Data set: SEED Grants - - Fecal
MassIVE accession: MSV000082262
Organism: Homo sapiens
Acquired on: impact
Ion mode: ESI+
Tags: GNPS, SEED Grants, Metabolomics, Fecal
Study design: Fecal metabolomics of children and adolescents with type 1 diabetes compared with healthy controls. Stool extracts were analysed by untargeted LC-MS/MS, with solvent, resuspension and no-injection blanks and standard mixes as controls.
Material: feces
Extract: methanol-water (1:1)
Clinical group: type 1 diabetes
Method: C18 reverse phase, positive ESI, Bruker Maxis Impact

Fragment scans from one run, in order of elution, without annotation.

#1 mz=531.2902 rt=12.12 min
strong (>30%): 531.2904
medium (5-30%): 158.9652 226.9539
weak (<5%): 90.9758 243.9429

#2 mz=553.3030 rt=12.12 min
strong (>30%): 553.3045
medium (5-30%): 550.6320 551.6497
weak (<5%): 129.9887 158.9661 216.9252 226.9494 487.2656 551.3333

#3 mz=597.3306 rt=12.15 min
strong (>30%): 158.9638 226.9523
medium (5-30%): 90.9770 216.9233 294.9368 362.9259 430.9122 470.2673 595.3518 597.3323
weak (<5%): 218.9207 345.1858 352.8981 471.2704 531.2895 576.6539

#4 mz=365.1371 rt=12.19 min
strong (>30%): 90.9767 158.9648 365.1375
medium (5-30%): 226.9513
weak (<5%): 243.1000
